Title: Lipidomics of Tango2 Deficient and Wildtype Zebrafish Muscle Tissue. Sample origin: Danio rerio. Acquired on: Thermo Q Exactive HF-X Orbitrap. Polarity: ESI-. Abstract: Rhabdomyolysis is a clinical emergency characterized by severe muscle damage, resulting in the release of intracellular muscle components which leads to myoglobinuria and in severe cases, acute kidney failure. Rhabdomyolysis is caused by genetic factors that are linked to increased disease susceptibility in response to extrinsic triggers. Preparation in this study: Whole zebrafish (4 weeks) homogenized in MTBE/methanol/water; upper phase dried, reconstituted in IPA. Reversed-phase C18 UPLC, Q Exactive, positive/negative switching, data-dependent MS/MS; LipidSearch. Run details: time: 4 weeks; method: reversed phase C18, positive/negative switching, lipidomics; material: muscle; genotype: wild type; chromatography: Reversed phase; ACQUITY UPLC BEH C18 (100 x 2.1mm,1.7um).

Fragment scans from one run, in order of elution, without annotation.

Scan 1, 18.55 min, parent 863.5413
mass/charge;rel. int.
109.097;0.177
127.061;0.180
213.015;0.387
218.113;1.000
435.024;0.209
656.984;0.187

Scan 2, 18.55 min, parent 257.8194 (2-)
mass/charge;rel. int.
219.845;0.484
221.842;1.000

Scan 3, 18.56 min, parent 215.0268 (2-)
mass/charge;rel. int.
122.894;0.048
125.872;1.000
126.880;0.058
157.863;0.283
166.993;0.056
170.870;0.047
182.859;0.192
194.987;0.096

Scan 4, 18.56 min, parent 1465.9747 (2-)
mass/charge;rel. int.
228.184;0.510
317.562;0.557
336.562;0.511
709.009;1.000
709.138;0.764

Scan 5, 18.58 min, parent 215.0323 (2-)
mass/charge;rel. int.
78.918;0.042
125.872;1.000
126.881;0.088
157.862;0.338
166.992;0.048
182.859;0.257
194.987;0.093
219.098;0.077

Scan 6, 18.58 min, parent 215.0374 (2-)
mass/charge;rel. int.
60.807;0.044
122.893;0.045
125.872;1.000
126.880;0.085
157.862;0.307
166.992;0.067
182.859;0.242
194.988;0.112

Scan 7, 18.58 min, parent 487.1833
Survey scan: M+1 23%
mass/charge;rel. int.
73.040;0.620
116.055;0.042
173.058;0.064
215.949;0.220
215.975;0.266
259.107;1.000
310.325;0.045
487.183;0.641

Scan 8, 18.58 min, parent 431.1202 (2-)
mass/charge;rel. int.
57.008;0.047
60.591;0.077
64.502;0.041
66.393;0.050
73.999;0.044
80.189;0.040
81.122;0.041
91.417;0.045
121.511;0.045
125.036;0.044
143.050;0.053
171.056;0.054
173.058;0.435
183.413;0.053
199.038;0.587
218.980;0.149
219.006;0.061
231.075;1.000
390.996;0.090
411.007;0.160
412.017;0.057
431.120;0.147

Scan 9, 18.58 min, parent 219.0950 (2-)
mass/charge;rel. int.
61.987;0.427
127.869;0.237
128.870;0.233
129.867;0.831
158.893;0.208
159.893;0.307
160.842;0.879
161.857;0.216
170.988;0.189
172.883;0.237
174.990;0.821
175.038;0.225
178.993;0.223
184.876;0.360
198.982;0.366
198.999;0.268
201.835;1.000
201.880;0.220
202.887;0.389

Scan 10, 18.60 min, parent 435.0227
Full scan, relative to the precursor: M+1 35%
mass/charge;rel. int.
60.942;0.013
327.005;0.020
347.012;0.017
367.019;0.009
395.010;0.006
415.016;0.027
435.023;1.000

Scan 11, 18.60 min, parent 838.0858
mass/charge;rel. int.
60.593;0.489
61.367;0.304
78.863;0.215
219.000;1.000
283.266;0.248
332.491;0.273
838.090;0.521

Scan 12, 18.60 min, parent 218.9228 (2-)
mass/charge;rel. int.
60.943;0.201
61.987;0.536
127.869;0.315
128.870;0.244
129.866;0.744
142.898;0.242
157.884;0.205
158.892;0.384
160.842;0.644
161.856;0.292
170.987;0.265
172.883;0.363
174.990;1.000
175.037;0.272
178.993;0.249
184.877;0.223
190.993;0.253
198.982;0.510
199.000;0.269
201.834;0.756
201.880;0.251
202.886;0.369

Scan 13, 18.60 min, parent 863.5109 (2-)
mass/charge;rel. int.
60.717;0.344
69.514;0.137
71.475;0.152
96.178;0.171
106.800;0.153
194.153;0.137
213.016;0.251
216.384;0.458
216.410;1.000
258.462;0.143
365.824;0.174
468.933;0.162
498.553;0.162
687.189;0.173

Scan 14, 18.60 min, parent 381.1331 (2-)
mass/charge;rel. int.
60.716;0.073
93.203;0.033
111.337;0.039
132.626;0.032
142.689;0.031
154.052;0.071
208.076;0.107
216.390;0.319
240.066;0.076
301.703;0.043
340.988;0.053
381.134;1.000

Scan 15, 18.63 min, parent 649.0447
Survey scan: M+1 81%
mass/charge;rel. int.
60.941;0.023
60.944;0.023
212.857;0.011
213.014;0.032
347.012;0.030
367.017;0.025
387.025;0.017
426.067;0.012
435.023;0.238
501.013;0.014
580.052;0.021
629.037;0.048
649.046;1.000

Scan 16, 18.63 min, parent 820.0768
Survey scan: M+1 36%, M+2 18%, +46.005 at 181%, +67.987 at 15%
mass/charge;rel. int.
61.932;0.100
114.005;0.110
174.834;0.124
203.852;0.119
218.135;0.409
218.162;0.243
579.334;0.115
598.907;0.129
648.217;0.146
680.124;0.121
737.453;0.112
820.076;1.000

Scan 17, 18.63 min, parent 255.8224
mass/charge;rel. int.
219.845;1.000

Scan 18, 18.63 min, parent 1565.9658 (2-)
mass/charge;rel. int.
187.645;0.157
217.000;1.000
217.026;0.293
231.105;0.149
449.476;0.158
718.334;0.194

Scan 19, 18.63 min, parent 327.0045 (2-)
mass/charge;rel. int.
60.672;0.027
93.078;0.018
93.768;0.017
112.745;0.016
149.312;0.017
216.994;0.141
249.030;0.020
286.992;0.106
301.666;0.027
307.000;0.251
318.959;0.019
327.005;1.000

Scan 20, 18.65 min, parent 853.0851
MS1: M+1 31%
mass/charge;rel. int.
59.958;0.092
137.982;0.085
177.042;0.078
202.210;0.079
213.015;0.118
215.758;1.000
289.765;0.088
349.817;0.078
467.662;0.112
486.705;0.099
520.557;0.095
563.265;0.102
601.020;0.093
853.085;0.720

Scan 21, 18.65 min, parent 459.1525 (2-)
mass/charge;rel. int.
218.925;0.092
245.091;1.000
459.153;0.239

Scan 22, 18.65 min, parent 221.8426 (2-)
mass/charge;rel. int.
145.898;0.005
161.894;0.008
162.839;0.037
176.836;0.013
177.035;0.005
184.876;0.006
186.873;0.007
202.887;0.007
203.832;0.022
203.876;0.008
204.884;0.011
219.846;0.005
221.842;1.000

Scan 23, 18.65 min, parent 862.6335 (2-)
mass/charge;rel. int.
60.593;0.296
106.174;0.275
140.054;0.262
204.131;0.284
213.014;0.504
218.984;1.000
359.374;0.292
893.366;0.277

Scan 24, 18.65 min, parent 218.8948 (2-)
mass/charge;rel. int.
61.987;0.546
127.869;0.285
128.869;0.170
129.866;0.445
142.898;0.303
143.898;0.189
158.892;0.291
159.894;0.195
160.842;0.568
161.857;0.204
170.987;0.184
172.883;0.273
174.990;1.000
175.038;0.294
178.992;0.179
184.877;0.278
190.993;0.188
198.982;0.368
199.000;0.308
201.834;0.547
201.880;0.208
202.888;0.253

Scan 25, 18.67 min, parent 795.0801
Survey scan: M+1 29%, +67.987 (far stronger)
mass/charge;rel. int.
84.994;0.233
155.198;0.200
338.936;0.220
478.272;0.225
543.425;0.256
795.078;1.000

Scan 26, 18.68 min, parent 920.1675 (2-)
mass/charge;rel. int.
64.222;0.126
71.665;0.139
90.410;0.133
128.740;0.131
217.358;1.000
341.351;0.171
477.074;0.148
573.753;0.166
790.804;0.146
920.163;0.195

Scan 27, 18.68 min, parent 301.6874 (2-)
mass/charge;rel. int.
60.656;0.235
60.659;0.253
63.540;0.179
94.696;0.173
96.870;0.194
109.122;0.180
146.886;0.167
164.076;0.222
169.928;0.171
180.627;0.210
217.267;0.509
217.294;0.900
221.842;0.496
223.838;0.177
248.868;0.229
262.884;0.224
263.890;1.000
264.880;0.204
265.888;0.632
280.986;0.329

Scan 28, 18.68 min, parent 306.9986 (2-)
mass/charge;rel. int.
56.635;0.020
60.658;0.046
72.786;0.026
104.752;0.024
116.995;0.028
133.763;0.025
161.842;0.052
214.927;0.034
217.280;0.151
225.341;0.025
225.462;0.021
260.933;0.025
266.986;0.047
279.835;0.026
286.992;0.237
306.999;1.000

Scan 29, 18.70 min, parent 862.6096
mass/charge;rel. int.
121.144;0.348
213.015;1.000
301.701;0.445

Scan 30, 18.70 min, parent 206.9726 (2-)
mass/charge;rel. int.
75.002;0.054
118.992;0.484
125.872;0.195
127.869;0.330
157.863;0.046
159.859;0.081
162.839;0.128
162.982;1.000
163.846;0.136
164.895;0.065
174.860;0.079
206.972;0.242

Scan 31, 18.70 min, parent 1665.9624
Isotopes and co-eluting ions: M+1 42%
mass/charge;rel. int.
196.462;0.161
217.574;0.389
217.599;1.000
218.291;0.222
296.923;0.187

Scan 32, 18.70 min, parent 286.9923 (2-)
mass/charge;rel. int.
55.632;0.021
59.024;0.026
60.640;0.029
60.643;0.030
73.040;0.023
74.030;0.023
217.565;0.046
217.590;0.115
236.997;0.045
238.993;0.028
266.984;0.144
286.993;1.000

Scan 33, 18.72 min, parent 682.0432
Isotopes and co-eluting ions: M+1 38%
mass/charge;rel. int.
60.941;0.077
143.010;0.194
159.020;0.042
213.015;0.354
229.011;0.067
239.012;0.044
453.033;1.000
650.054;0.093
682.044;0.403

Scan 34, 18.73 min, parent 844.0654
mass/charge;rel. int.
61.896;0.210
146.853;0.207
218.749;1.000
472.101;0.215
844.067;0.267

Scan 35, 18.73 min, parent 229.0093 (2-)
mass/charge;rel. int.
60.622;0.011
60.625;0.011
80.916;0.273
92.995;0.015
99.925;0.027
100.925;0.035
125.873;0.059
142.992;0.014
157.862;0.018
181.897;0.079
182.954;0.030
185.059;0.014
188.997;0.017
202.887;0.032
204.885;0.026
209.002;0.024
218.031;0.058
229.010;1.000
246.932;0.016

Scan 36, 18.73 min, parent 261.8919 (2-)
mass/charge;rel. int.
99.925;0.066
153.868;0.045
160.841;0.214
184.877;0.041
202.887;0.064
210.893;0.081
218.022;0.191
219.845;1.000
220.853;0.091
223.839;0.441
224.908;0.093
228.903;0.270
242.918;0.211
243.809;0.044
246.869;0.427
261.892;0.469
279.858;0.146

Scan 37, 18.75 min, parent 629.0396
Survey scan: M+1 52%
mass/charge;rel. int.
218.113;0.074
481.008;0.017
482.000;0.014
571.656;0.014
596.989;0.012
609.030;0.018
629.040;1.000

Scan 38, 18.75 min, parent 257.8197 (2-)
mass/charge;rel. int.
219.845;0.455
221.842;1.000

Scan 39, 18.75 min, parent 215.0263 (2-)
mass/charge;rel. int.
125.872;1.000
126.880;0.074
157.862;0.297
166.992;0.042
170.870;0.044
182.859;0.163
194.987;0.073

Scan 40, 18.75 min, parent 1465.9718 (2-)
mass/charge;rel. int.
106.217;0.467
149.021;0.527
170.934;0.442
180.887;0.498
181.724;0.580
196.881;0.606
262.309;0.490
301.659;1.000
673.438;0.593
701.879;0.669

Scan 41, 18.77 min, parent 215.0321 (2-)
mass/charge;rel. int.
122.893;0.043
125.872;1.000
126.880;0.058
157.862;0.271
166.992;0.052
170.870;0.045
182.859;0.210
194.988;0.084
219.087;0.047

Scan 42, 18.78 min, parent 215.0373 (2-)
mass/charge;rel. int.
122.894;0.049
125.872;1.000
126.880;0.066
157.862;0.302
166.992;0.044
182.859;0.184
194.988;0.083

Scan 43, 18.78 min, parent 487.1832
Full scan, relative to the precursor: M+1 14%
mass/charge;rel. int.
73.040;0.646
85.040;0.063
173.058;0.063
215.952;0.366
215.978;0.165
242.956;0.050
247.748;0.048
259.107;1.000
363.112;0.044
468.409;0.049
487.184;0.588

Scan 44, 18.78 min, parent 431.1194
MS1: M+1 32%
mass/charge;rel. int.
140.098;0.051
154.170;0.057
173.058;0.510
199.037;0.739
211.067;0.051
231.011;0.069
231.075;1.000
390.993;0.143
411.009;0.201
431.122;0.200

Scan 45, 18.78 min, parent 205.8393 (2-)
mass/charge;rel. int.
125.872;1.000
157.863;0.266
160.842;0.290
161.850;0.270
162.983;0.047

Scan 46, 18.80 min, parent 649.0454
mass/charge;rel. int.
137.122;0.013
177.912;0.011
213.014;0.032
218.985;0.040
235.273;0.011
334.875;0.014
347.013;0.025
359.346;0.011
435.022;0.183
580.053;0.027
629.040;0.038
643.029;0.011
649.046;1.000

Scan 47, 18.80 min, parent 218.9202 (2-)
mass/charge;rel. int.
61.987;0.437
127.870;0.261
128.870;0.184
129.867;0.622
142.897;0.192
157.885;0.232
158.892;0.436
159.893;0.239
160.841;0.478
166.867;0.190
170.987;0.328
172.883;0.207
174.989;1.000
175.037;0.317
178.992;0.268
184.876;0.272
198.982;0.457
199.001;0.247
201.834;0.698
201.879;0.333
202.887;0.330
237.856;0.210

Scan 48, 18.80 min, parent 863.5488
mass/charge;rel. int.
63.028;0.093
138.023;0.102
213.015;0.218
215.937;1.000
435.016;0.158
603.043;0.121
737.709;0.109

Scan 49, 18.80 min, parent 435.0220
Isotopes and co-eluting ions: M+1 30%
mass/charge;rel. int.
174.956;0.007
178.077;0.006
307.001;0.007
327.007;0.025
347.013;0.027
367.017;0.012
395.009;0.009
415.020;0.024
435.023;1.000

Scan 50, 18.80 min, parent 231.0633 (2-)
mass/charge;rel. int.
84.938;0.060
99.925;0.165
115.920;0.087
116.927;0.080
127.869;0.172
129.935;0.075
140.960;0.243
142.944;0.070
143.951;0.097
156.955;0.228
159.042;0.357
167.068;0.217
175.942;0.175
181.896;0.107
184.950;1.000
186.934;0.085
187.074;0.072
187.941;0.112
190.992;0.074
210.999;0.076
218.687;0.076
231.064;0.782

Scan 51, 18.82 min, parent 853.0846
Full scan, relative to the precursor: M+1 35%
mass/charge;rel. int.
60.941;0.225
60.944;0.137
82.899;0.107
99.972;0.128
133.106;0.115
213.014;0.163
278.940;0.116
451.251;0.120
536.043;0.113
702.254;0.228
750.365;0.117
853.086;1.000

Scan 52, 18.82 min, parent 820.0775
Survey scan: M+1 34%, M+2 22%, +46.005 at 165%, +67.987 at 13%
mass/charge;rel. int.
60.941;0.322
61.887;0.139
300.359;0.138
301.703;0.477
313.163;0.142
702.445;0.158
820.078;1.000

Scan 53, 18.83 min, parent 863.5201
mass/charge;rel. int.
61.899;0.155
111.129;0.162
128.034;0.173
213.015;0.467
218.148;1.000
218.229;0.197

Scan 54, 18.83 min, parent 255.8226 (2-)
mass/charge;rel. int.
219.845;1.000

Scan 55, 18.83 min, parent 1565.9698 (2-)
mass/charge;rel. int.
170.197;0.244
176.078;0.302
192.129;0.317
200.977;0.250
301.709;0.958
425.344;0.253
710.719;1.000

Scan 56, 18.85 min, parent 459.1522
mass/charge;rel. int.
218.996;0.120
245.091;1.000
439.988;0.041
459.151;0.274

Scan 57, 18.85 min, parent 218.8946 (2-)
mass/charge;rel. int.
61.987;0.490
127.868;0.193
128.870;0.167
129.867;0.564
135.024;0.151
142.897;0.193
158.892;0.208
160.841;0.502
161.857;0.167
170.988;0.233
172.883;0.208
174.990;1.000
175.036;0.163
178.993;0.222
184.877;0.259
190.991;0.205
198.982;0.379
199.000;0.332
201.834;0.639
201.880;0.254
202.888;0.171
237.856;0.207

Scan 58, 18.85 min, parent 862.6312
mass/charge;rel. int.
60.940;0.951
101.112;0.459
213.014;1.000
284.176;0.429
312.129;0.422
523.919;0.439
559.875;0.432
586.927;0.586
702.122;0.681

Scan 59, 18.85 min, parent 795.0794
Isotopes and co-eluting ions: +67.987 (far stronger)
mass/charge;rel. int.
57.958;0.080
88.958;0.084
205.179;0.077
215.221;0.186
215.246;1.000
307.899;0.086
340.072;0.083
359.433;0.071
795.075;0.346

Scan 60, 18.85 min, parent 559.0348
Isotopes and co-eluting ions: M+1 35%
mass/charge;rel. int.
55.073;0.014
138.079;0.014
146.899;0.016
169.018;0.018
215.229;0.245
215.250;0.025
373.407;0.016
515.922;0.017
539.021;0.023
545.999;0.017
559.036;1.000

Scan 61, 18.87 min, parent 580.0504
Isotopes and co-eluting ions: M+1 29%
mass/charge;rel. int.
60.941;0.016
60.945;0.008
94.003;0.008
367.035;0.102
491.046;0.013
540.036;0.008
559.036;0.020
560.047;0.020
580.050;1.000

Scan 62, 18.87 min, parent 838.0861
mass/charge;rel. int.
219.080;0.345
219.102;1.000
331.826;0.253
820.475;0.276
838.090;0.581

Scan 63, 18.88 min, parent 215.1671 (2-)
mass/charge;rel. int.
125.872;1.000
126.880;0.072
157.863;0.264
182.860;0.092
194.987;0.044
